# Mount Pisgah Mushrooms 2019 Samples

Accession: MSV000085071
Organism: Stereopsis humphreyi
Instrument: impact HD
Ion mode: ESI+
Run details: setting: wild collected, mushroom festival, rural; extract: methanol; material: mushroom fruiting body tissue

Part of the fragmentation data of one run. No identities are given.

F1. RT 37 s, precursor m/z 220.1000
strong (>30%): 90.0240 97.9935 124.0482
medium (5-30%): 86.0648 95.0193 96.0503 120.0544 142.0613 184.0756 202.0877

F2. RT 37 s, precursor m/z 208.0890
strong (>30%): 208.0890
medium (5-30%): 95.0296 111.0274 119.0357 120.0289 135.0650 145.0536 147.0382 162.0798 163.0867

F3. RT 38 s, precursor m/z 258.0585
strong (>30%): 84.0121 86.0282 86.0646 104.0785 124.0119 124.9732 130.0236
medium (5-30%): 70.0311 83.0271 184.0535

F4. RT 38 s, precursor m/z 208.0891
strong (>30%): 208.0891
medium (5-30%): 95.0297 108.0380 111.0267 119.0354 120.0284 135.0645 145.0532 162.0795 163.0865

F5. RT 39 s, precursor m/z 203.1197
strong (>30%): 118.0376 143.0478 144.0561 146.0355
medium (5-30%): 86.0646 115.0264 130.0386 132.0552 142.0400 170.0386

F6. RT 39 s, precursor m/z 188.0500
strong (>30%): 115.0264 118.0373 143.0482 144.0562 146.0357
medium (5-30%): 86.0647 91.0239 116.0321 117.0298 142.0397

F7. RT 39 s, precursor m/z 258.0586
strong (>30%): 84.0125 86.0281 86.0643 124.0118 124.9731 130.0232
medium (5-30%): 96.0245 104.0767 184.0529 256.1497

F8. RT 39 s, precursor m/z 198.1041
strong (>30%): 95.0299 134.0702
medium (5-30%): 91.0242 106.0364 118.0374 121.0379 134.0341 136.0500 137.0343 150.0668

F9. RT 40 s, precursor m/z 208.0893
strong (>30%): 208.0892
medium (5-30%): 95.0301 118.0376 119.0353 120.0291 135.0652 145.0528 147.0664 162.0793 163.0874

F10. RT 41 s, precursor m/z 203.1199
strong (>30%): 118.0377 143.0483 144.0560 146.0357
medium (5-30%): 115.0266 117.0305 132.0543 142.0403 170.0383 188.0499

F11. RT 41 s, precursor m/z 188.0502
strong (>30%): 115.0263 118.0379 143.0479 146.0352
medium (5-30%): 86.0643 91.0239 117.0294 142.0399 144.0560 170.0387

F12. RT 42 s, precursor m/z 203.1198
strong (>30%): 118.0375 143.0479 144.0559 146.0354
medium (5-30%): 86.0651 115.0264 130.0382 132.0545 142.0404 170.0379

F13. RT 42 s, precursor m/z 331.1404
strong (>30%): 109.0111 222.0697
medium (5-30%): 148.0629 176.0602 194.0722 204.0576 221.0854 223.0726 239.0971 331.1368

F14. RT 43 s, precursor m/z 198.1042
strong (>30%): 95.0299 134.0702
medium (5-30%): 91.0237 106.0367 118.0368 121.0374 134.0341 135.0414 137.0348 150.0675

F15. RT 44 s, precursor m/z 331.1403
strong (>30%): 109.0112 222.0692
medium (5-30%): 110.0431 148.0626 159.0319 176.0606 194.0728 221.0852 223.0734 239.0977

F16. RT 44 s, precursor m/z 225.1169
strong (>30%): 80.0168 120.0529 122.0690
medium (5-30%): 70.0312 72.0471 94.0350 97.0457 105.0163 105.0407 114.0751

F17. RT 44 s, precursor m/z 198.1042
strong (>30%): 95.0297 134.0706 150.0677
medium (5-30%): 91.0232 106.0365 118.0369 121.0378 133.0382 134.0335 135.0412

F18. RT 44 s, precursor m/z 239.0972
strong (>30%): 84.0128 120.0536 130.0236
medium (5-30%): 93.0132 103.0246 110.0419 121.0549 132.0555 151.0507 162.0789

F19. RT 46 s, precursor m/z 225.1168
strong (>30%): 80.0166 120.0541 122.0693
medium (5-30%): 70.0310 72.0468 94.0354 97.0458 105.0416 114.0742 147.0670

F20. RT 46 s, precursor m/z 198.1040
strong (>30%): 95.0302
medium (5-30%): 84.0484 91.0232 106.0365 118.0376 121.0373 134.0339 134.0710 135.0404 150.0674

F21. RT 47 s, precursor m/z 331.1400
strong (>30%): 109.0109 222.0693
medium (5-30%): 110.0431 148.0627 176.0599 194.0719 204.0576 221.0849 223.0728 239.0962

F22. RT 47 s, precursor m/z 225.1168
strong (>30%): 80.0172 122.0692
medium (5-30%): 70.0307 72.0469 94.0351 105.0407 114.0737 120.0535 164.0945 181.1239

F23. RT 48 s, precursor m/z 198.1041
strong (>30%): 95.0296 106.0364 134.0711 150.0668
medium (5-30%): 91.0233 118.0375 121.0371 133.0374 134.0343 135.0429

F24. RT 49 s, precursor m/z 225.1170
strong (>30%): 80.0172 122.0693
medium (5-30%): 70.0306 72.0471 94.0351 97.0451 112.0586 114.0747 120.0528 147.0667

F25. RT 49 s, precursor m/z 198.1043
strong (>30%): 95.0298 106.0358 134.0700 150.0667
medium (5-30%): 118.0376 119.0436 121.0378 133.0380 134.0343 135.0426

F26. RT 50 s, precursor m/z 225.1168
strong (>30%): 80.0167 120.0533 122.0693
medium (5-30%): 70.0312 94.0347 97.0456 114.0746 147.0683 181.1264 186.0689

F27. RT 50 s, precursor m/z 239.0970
strong (>30%): 84.0124 120.0535 130.0235
medium (5-30%): 70.0295 73.0313 93.0144 110.0428 132.0542 136.0872 138.0398

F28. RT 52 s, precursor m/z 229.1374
strong (>30%): 70.0312 86.0647 116.0430
medium (5-30%): 68.0153 72.0465 84.0220 84.9971 111.0273 127.0058 182.1074

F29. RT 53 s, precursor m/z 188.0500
strong (>30%): 115.0263 118.0375 143.0480
medium (5-30%): 91.0225 117.0305 119.0407 142.0402 144.0550 146.0354 170.0382

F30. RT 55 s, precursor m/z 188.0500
strong (>30%): 115.0265 118.0375 143.0482
medium (5-30%): 91.0231 117.0314 142.0397 144.0551 146.0357 155.0379 170.0378

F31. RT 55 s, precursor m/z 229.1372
strong (>30%): 70.0314 86.0644 116.0430
medium (5-30%): 72.0468 117.0457 123.9789 127.0065 138.0392 182.1088 185.0842

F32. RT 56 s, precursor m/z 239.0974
strong (>30%): 84.0125 93.0140 120.0531 130.0230 132.0545
medium (5-30%): 103.0240 105.9675 123.9802 141.9918 148.9779

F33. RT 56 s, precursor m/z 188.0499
strong (>30%): 115.0262 118.0373 143.0479
medium (5-30%): 91.0233 117.0303 119.0401 142.0400 144.0552 146.0354 170.0379

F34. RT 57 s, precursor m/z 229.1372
strong (>30%): 70.0311 72.0470 86.0647 116.0425
medium (5-30%): 69.0360 84.0120 87.0668 182.1083
weak (<5%): 115.0584 127.0051

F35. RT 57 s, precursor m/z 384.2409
strong (>30%): 95.0300 281.1725 340.2485
medium (5-30%): 113.0435 188.0504 279.1569 282.1753 283.0971 338.2346 342.1748

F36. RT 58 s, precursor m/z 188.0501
strong (>30%): 115.0264 118.0374 143.0479
medium (5-30%): 91.0231 116.0314 117.0310 142.0406 144.0554 146.0352 170.0385

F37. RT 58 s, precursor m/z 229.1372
strong (>30%): 70.0310 86.0649 116.0429
medium (5-30%): 68.0145 72.0476 112.0574 138.0765 182.1080
weak (<5%): 69.0358 183.1273

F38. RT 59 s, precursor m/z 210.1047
strong (>30%): 147.0667 164.0956
medium (5-30%): 83.0284 95.0302 109.0345 120.0281 132.0413 137.0824 165.0984 210.1044

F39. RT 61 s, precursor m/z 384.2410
strong (>30%): 95.0299 281.1723 340.2480
medium (5-30%): 127.0056 185.0782 279.1559 282.1749 283.0978 338.2338 342.1756

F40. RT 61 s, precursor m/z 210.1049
strong (>30%): 109.0347 147.0669 164.0952
medium (5-30%): 83.0282 95.0293 120.0535 132.0415 137.0833 165.0993 210.1055

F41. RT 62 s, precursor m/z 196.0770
strong (>30%): 95.0296 118.0375 121.0377 133.0389 134.0706 135.0411 150.0668
medium (5-30%): 91.0234 107.0202 119.0447

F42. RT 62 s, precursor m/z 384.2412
strong (>30%): 95.0300 281.1716 340.2508
medium (5-30%): 113.0427 127.0058 279.1559 282.1753 283.0965 338.2335 342.1725

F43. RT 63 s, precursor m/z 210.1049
strong (>30%): 147.0678 164.0953
medium (5-30%): 83.0279 95.0301 109.0351 120.0282 120.0520 132.0430 137.0816 210.1061

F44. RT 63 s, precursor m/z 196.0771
strong (>30%): 95.0303 118.0369 121.0374 133.0385 150.0672
medium (5-30%): 91.0229 105.0409 107.0201 119.0455 135.0424

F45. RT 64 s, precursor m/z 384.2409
strong (>30%): 95.0299 279.1561 281.1721 340.2482
medium (5-30%): 127.0058 280.1625 282.1751 283.0968 338.2316 342.1758

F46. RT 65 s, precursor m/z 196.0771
strong (>30%): 118.0373 121.0369 133.0390 150.0674
medium (5-30%): 91.0229 95.0297 103.0248 119.0449 135.0423 137.0353

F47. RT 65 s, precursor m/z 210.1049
strong (>30%): 147.0668 164.0950
medium (5-30%): 83.0275 95.0292 109.0349 120.0526 130.0390 132.0424 137.0832 210.1035

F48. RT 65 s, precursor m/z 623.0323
strong (>30%): 477.9859 540.0034 623.0319
medium (5-30%): 351.9512 393.9618 413.9706 415.9647 455.9839 475.9891 558.0138

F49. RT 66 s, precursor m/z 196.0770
strong (>30%): 95.0293 118.0377 121.0376 133.0397 135.0430 150.0675
medium (5-30%): 91.0232 106.0360 107.0196 119.0450

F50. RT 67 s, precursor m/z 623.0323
strong (>30%): 477.9850 540.0031 623.0317
medium (5-30%): 393.9625 413.9687 415.9641 455.9813 475.9865 541.0073 558.0135

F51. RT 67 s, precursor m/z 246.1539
strong (>30%): 84.9966
medium (5-30%): 83.0177 84.0122 86.0638 130.0233 212.1230 244.1508 246.1532
weak (<5%): 144.0776 185.0580

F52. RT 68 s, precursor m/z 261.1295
strong (>30%): 84.0123 86.0648
medium (5-30%): 132.0756 142.0268 169.0628 184.0869 196.1231 198.0967 228.1174 242.1328

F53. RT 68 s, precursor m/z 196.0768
strong (>30%): 118.0372 121.0374 150.0678
medium (5-30%): 91.0234 95.0297 103.0250 105.0405 106.0351 133.0387 135.0421

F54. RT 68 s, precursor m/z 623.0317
strong (>30%): 477.9863 540.0033 623.0319
medium (5-30%): 393.9630 413.9685 415.9659 455.9842 475.9889 541.0086 558.0163

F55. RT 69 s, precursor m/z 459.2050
strong (>30%): 83.0279 84.0120 129.0389 130.0233 136.0490 182.0598 239.0973 240.0826 241.0670 257.1096

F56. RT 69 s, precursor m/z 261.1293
strong (>30%): 84.0124 86.0655
medium (5-30%): 130.0260 132.0768 142.0248 196.1262 198.0927 228.1179 242.1331 244.1000

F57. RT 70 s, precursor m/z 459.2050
strong (>30%): 84.0128 129.0398 130.0238 136.0496 182.0593 239.0980 240.0818 241.0664 257.1080 349.1486

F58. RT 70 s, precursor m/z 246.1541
strong (>30%): 84.9968
medium (5-30%): 84.0119 86.0645 100.0450 130.0235 144.0771 180.0908 187.0764 246.1519
weak (<5%): 102.0255

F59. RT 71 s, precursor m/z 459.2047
strong (>30%): 83.0281 84.0127 96.9984 129.0393 130.0240 136.0503 239.0980 240.0809 241.0654 257.1081

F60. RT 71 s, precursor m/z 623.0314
strong (>30%): 477.9856 540.0033 623.0317
medium (5-30%): 393.9642 413.9683 415.9648 455.9809 475.9883 541.0046 558.0170
